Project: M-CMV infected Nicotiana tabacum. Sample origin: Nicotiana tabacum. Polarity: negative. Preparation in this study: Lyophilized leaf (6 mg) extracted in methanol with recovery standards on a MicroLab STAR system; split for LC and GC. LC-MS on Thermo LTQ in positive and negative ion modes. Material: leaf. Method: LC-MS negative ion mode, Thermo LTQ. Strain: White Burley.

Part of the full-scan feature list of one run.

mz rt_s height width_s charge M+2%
264.2 134 9.5e2 8 - -
160.1 134 7.6e2 11 - -
379.1 134 6.9e2 6 - -
86.2 135 1.2e3 8 - -
265.2 135 1.0e3 5 - -
365.2 135 8.1e2 1 - -
317.4 135 7.0e2 6 - -
288.5 135 7.6e2 3 - -
389.3 136 1.9e3 4 - -
451.2 136 9.5e2 8 - -
220.2 136 6.8e2 2 - -
351.1 136 4.6e3 2 1 -
417.3 136 2.0e3 3 - -
251.0 136 1.9e3 4 - -
461.2 136 1.2e3 2 - -
418.3 136 9.3e2 3 - -
452.6 137 9.0e2 4 - -
217.0 137 8.1e2 4 - -
390.1 137 5.7e3 2 1 -
737.0 137 3.2e3 3 - -
431.2 137 2.9e3 3 - -
350.3 137 2.4e3 1 - -
430.1 137 2.2e3 2 - -
414.1 137 1.9e3 1 - -
407.3 137 1.8e3 2 - -
429.3 137 1.3e3 3 - -
781.1 137 7.4e2 3 - -
454.2 138 1.2e3 2 - -
408.3 138 1.0e3 4 - -
218.1 138 7.6e2 5 - -
453.3 138 7.2e2 3 - -
337.3 138 4.6e3 2 1 -
336.2 138 4.3e3 2 - -
592.0 138 3.3e3 3 - -
398.7 138 1.6e3 1 1 -
321.3 138 1.2e3 2 - -
385.2 138 1.1e3 3 - -
268.1 138 1.0e3 2 - -
253.3 138 9.7e2 4 - -
504.3 138 9.4e2 2 - -
388.3 138 7.1e2 9 - -
357.2 138 6.9e2 6 - -
250.3 139 1.4e3 9 - -
343.1 139 1.2e3 2 - -
455.2 139 1.0e3 4 - -
320.7 139 9.7e2 2 - -
244.6 139 9.2e2 6 - -
393.2 140 1.1e3 3 - -
302.3 140 7.0e2 3 - -
585.3 140 1.3e3 4 1 -
361.2 140 8.0e2 4 - -
402.9 140 6.7e2 5 - -
279.1 141 5.4e3 2 1 -
307.2 141 4.9e3 2 1 -
784.2 141 3.2e3 1 1 -
265.1 141 2.6e3 2 - -
359.1 141 1.6e3 3 - -
333.2 141 9.9e2 3 - -
272.3 141 8.3e2 3 - -
258.3 141 7.3e2 3 - -
417.3 141 2.0e3 3 1 -
416.5 141 1.0e3 3 - -
530.0 141 9.0e2 4 1 -
462.3 141 7.5e2 3 - -
260.8 141 7.3e2 4 - -
349.3 142 1.2e3 2 - -
358.4 142 8.1e2 4 - -
282.2 142 7.0e2 5 - -
548.2 142 1.5e3 2 1 -
154.0 142 1.0e3 44 - -
564.1 143 6.8e2 4 - -
445.3 143 6.8e2 2 - -
458.4 143 9.4e2 3 - -
390.1 144 5.3e3 2 1 15
758.9 144 2.6e3 2 - -
431.2 144 2.4e3 2 1 -
429.2 144 1.3e3 4 - -
404.2 144 1.1e3 11 - -
406.2 144 1.1e3 4 - -
356.3 144 1.0e3 2 - -
781.1 144 9.9e2 2 - -
761.2 144 7.8e2 3 - -
429.9 144 2.1e3 3 - -
467.6 144 1.4e3 3 - -
414.0 144 1.2e3 2 - -
419.4 144 1.0e3 4 - -
194.1 144 9.7e2 29 - -
471.3 144 9.2e2 3 - -
428.0 144 7.5e2 4 - -
323.0 145 2.3e3 2 - -
228.3 145 1.5e3 15 - -
672.8 145 8.8e2 6 - -
453.1 145 2.2e3 3 - -
386.2 145 1.5e3 12 - -
314.6 145 6.8e2 2 - -
163.0 146 5.6e3 61 - -
264.2 146 1.2e3 7 - -
432.9 146 7.6e2 2 - -
383.2 146 6.7e2 2 - -
111.2 147 2.9e3 15 - -
